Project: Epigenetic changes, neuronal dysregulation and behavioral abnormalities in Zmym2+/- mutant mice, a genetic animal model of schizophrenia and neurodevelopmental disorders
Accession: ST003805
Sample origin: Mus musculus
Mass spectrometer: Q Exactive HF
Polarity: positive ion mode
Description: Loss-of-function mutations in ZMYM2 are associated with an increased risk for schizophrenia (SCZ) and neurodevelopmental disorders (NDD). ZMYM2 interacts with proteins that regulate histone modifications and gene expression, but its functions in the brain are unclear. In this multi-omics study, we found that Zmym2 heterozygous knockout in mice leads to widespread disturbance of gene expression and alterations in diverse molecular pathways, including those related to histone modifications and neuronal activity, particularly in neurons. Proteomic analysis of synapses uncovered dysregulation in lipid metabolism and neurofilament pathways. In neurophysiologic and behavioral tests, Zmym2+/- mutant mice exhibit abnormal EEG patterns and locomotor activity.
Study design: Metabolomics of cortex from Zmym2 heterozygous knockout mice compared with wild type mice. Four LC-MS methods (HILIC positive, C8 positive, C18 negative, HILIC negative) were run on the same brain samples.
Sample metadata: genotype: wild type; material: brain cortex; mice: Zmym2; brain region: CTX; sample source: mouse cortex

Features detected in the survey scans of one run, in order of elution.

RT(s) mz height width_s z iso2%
122 109.101 1.2e6 9 - -
122 233.175 3.9e5 2 - -
122 308.279 3.8e5 2 - -
122 356.352 3.6e5 2 - -
122 368.316 2.0e6 5 1 -
122 370.331 1.8e6 2 1 -
122 366.300 1.7e6 3 1 -
122 350.305 1.5e6 3 1 -
122 348.289 1.1e6 2 1 -
122 372.347 6.6e5 3 - -
122 311.258 6.1e5 4 1 -
122 372.289 4.4e5 3 1 -
122 308.295 4.4e5 3 - -
122 386.326 3.9e5 3 1 -
122 382.295 3.7e5 2 - -
122 772.593 3.4e5 3 1 -
122 439.353 2.8e5 3 1 -
122 437.374 2.7e6 3 - -
122 211.169 2.4e6 2 1 -
122 256.227 2.3e6 2 1 -
122 240.196 2.3e6 2 1 -
122 483.416 2.1e6 2 1 -
122 193.159 2.1e6 2 1 -
122 326.305 1.6e6 3 1 -
122 230.175 1.5e6 3 1 24
122 272.222 1.2e6 3 - -
122 453.369 1.2e6 2 1 -
122 324.289 1.1e6 2 1 -
122 748.593 1.1e6 3 1 13
122 288.253 1.1e6 3 1 -
122 746.578 8.5e5 3 1 -
122 186.149 7.2e5 3 - -
122 243.207 6.7e5 3 1 -
122 184.170 6.5e5 3 - -
122 720.562 6.2e5 3 1 -
122 298.274 5.7e5 2 1 -
122 258.206 5.4e5 3 1 -
122 296.258 5.2e5 2 1 -
122 439.389 5.2e5 2 1 -
122 455.384 4.8e5 3 1 -
122 253.180 4.7e5 2 - -
122 469.401 3.8e5 2 1 -
122 268.227 3.7e5 2 - -
122 256.191 3.3e5 3 - -
122 319.299 3.2e5 2 - -
122 239.212 3.1e5 2 - -
122 197.154 3.0e5 3 - -
122 471.379 2.8e5 2 - -
122 212.165 1.7e6 3 - -
122 424.363 1.5e6 2 1 -
122 728.603 1.4e6 2 1 9
122 175.148 1.2e6 3 - -
122 380.337 1.1e6 2 1 -
122 300.289 8.3e5 3 1 -
122 411.394 7.9e5 2 1 -
122 394.352 7.6e5 2 1 -
122 258.243 6.4e5 2 1 -
122 423.358 4.9e5 3 - -
122 218.154 3.3e5 2 - -
122 409.342 3.3e5 3 1 -
122 179.143 3.0e5 3 - -
122 101.060 2.7e5 3 - -
123 438.378 1.8e6 2 1 -
123 285.242 7.3e5 3 1 -
123 782.650 5.0e5 2 1 -
123 726.588 4.6e5 2 1 -
123 798.645 4.6e5 2 1 -
123 328.321 4.2e5 3 1 -
123 273.254 1.6e6 2 1 -
123 713.067 9.5e5 5 - -
123 468.389 9.2e5 2 1 -
123 711.070 8.3e5 5 - -
123 289.248 7.9e5 2 1 -
123 792.671 6.8e5 2 1 -
123 482.405 6.1e5 2 - -
123 717.061 4.3e5 5 - -
123 183.078 4.2e5 2 - -
123 336.053 4.0e5 6 - -
123 279.093 3.5e5 2 - -
123 499.057 3.0e5 5 - -
123 385.274 2.9e6 3 1 3
123 181.026 2.1e6 3 1 -
123 198.053 1.5e6 3 - -
123 715.064 7.5e5 5 - -
123 340.047 5.9e5 6 - -
123 226.084 5.0e5 2 - -
123 216.196 4.9e5 3 - -
123 446.054 4.9e5 5 - -
123 195.088 4.2e5 5 - -
123 709.073 4.2e5 5 - -
123 177.044 2.8e5 6 - -
123 149.117 2.8e5 4 - -
123 285.047 2.7e5 5 - -
123 145.170 1.4e6 4 1 -
123 207.159 1.1e6 9 1 -
123 347.221 7.5e5 2 1 -
123 361.274 5.9e5 2 1 -
123 216.086 5.7e5 5 - -
123 448.051 3.2e5 5 - -
123 180.175 2.8e5 3 - -
124 369.351 1.6e6 3 1 -
124 100.112 8.3e5 4 - -
124 141.001 3.4e5 4 - -
124 140.107 4.3e5 21 - -
124 366.067 1.2e6 3 1 -
124 210.061 5.9e5 4 1 -
124 384.077 4.6e5 4 1 -
124 158.027 6.8e5 4 - -
124 368.082 5.6e5 5 - -
124 192.051 5.2e5 4 - -
124 132.077 4.9e5 4 - -
124 383.093 4.0e5 3 1 -
124 174.040 2.8e5 3 - -
125 444.057 4.1e5 5 - -
125 148.061 3.9e5 6 - -
125 288.290 2.9e5 7 - -
125 166.098 1.6e6 13 1 -
125 338.050 7.6e5 6 - -
125 272.151 4.9e5 11 1 -
126 198.185 2.3e6 4 - -
126 177.040 8.6e5 6 - -
128 114.067 8.6e5 24 - -
128 250.988 4.6e5 13 - -
129 125.071 1.2e6 16 - -
132 530.348 3.5e5 9 - -
134 123.092 6.1e5 14 - -
134 198.186 2.7e6 6 - -
135 503.320 3.9e5 7 - -
136 100.076 2.4e6 21 - -
136 502.317 1.2e6 7 - -
136 369.351 6.3e5 9 1 5
136 548.541 3.0e5 8 1 12
136 198.185 2.9e6 3 - -
136 546.525 1.1e6 8 1 5
136 242.212 9.3e5 9 - -
136 566.551 9.3e5 7 1 8
136 485.290 7.9e5 7 1 6
136 675.676 3.2e5 9 1 13
138 100.076 2.3e6 2 - -
138 114.067 7.8e5 3 - -
138 123.092 6.2e5 2 - -
138 126.092 3.6e5 2 - -
139 196.170 1.3e6 4 - -
140 114.067 7.4e5 2 - -
141 100.076 2.5e6 5 - -
141 123.056 3.1e5 53 - -
141 123.092 6.6e5 4 - -
143 125.071 9.1e5 4 - -
143 196.170 1.3e6 5 - -
144 123.092 6.0e5 5 - -
146 195.088 7.9e5 11 1 -
146 125.091 7.9e5 42 - -
146 158.154 3.1e5 4 - -
146 232.191 1.6e6 1 - -
146 245.194 7.9e5 1 - -
146 240.196 5.5e5 1 - -
146 175.148 4.4e5 1 - -
147 95.086 7.7e5 1 - -
147 273.254 2.2e6 1 - -
147 256.227 2.1e6 2 1 -
147 336.326 1.6e6 2 1 -
147 242.212 1.0e6 2 1 -
147 184.170 4.7e5 2 1 -
147 380.337 4.7e5 2 1 -
147 368.316 4.1e5 2 1 -
148 200.165 2.3e6 1 1 -
148 240.196 2.3e6 2 1 -
148 175.148 1.9e6 2 1 -
148 272.222 1.4e6 2 1 -
148 230.175 1.3e6 1 - -
148 254.212 1.2e6 2 1 -
148 212.165 1.1e6 1 - -
148 326.305 1.1e6 2 1 -
148 483.416 9.2e5 2 1 -
148 300.290 8.8e5 2 1 -
148 109.101 7.8e5 2 1 -
148 352.321 6.9e5 2 1 -
148 250.178 6.7e5 3 1 21
148 350.305 5.2e5 2 1 9
148 258.206 5.0e5 2 1 -
148 537.536 4.7e5 2 1 -
148 370.331 4.5e5 2 1 -
148 179.143 4.2e5 2 1 -
148 324.290 4.0e5 2 1 -
148 328.321 3.9e5 2 1 -
148 81.070 3.2e5 3 - -
148 256.191 3.0e5 2 1 -
148 298.274 3.0e5 2 1 -
148 273.254 2.8e6 2 1 -
148 207.159 2.7e6 1 1 23
148 258.243 6.4e5 2 1 9
148 411.394 6.0e5 2 1 -
148 372.347 5.0e5 2 1 -
148 208.170 4.7e5 2 1 -
148 197.154 4.3e5 2 1 -
148 180.175 4.1e5 2 1 -
148 439.390 3.7e5 2 1 -
148 227.164 3.3e5 3 1 -
148 196.170 1.2e6 2 - -
148 438.379 9.1e5 3 1 -
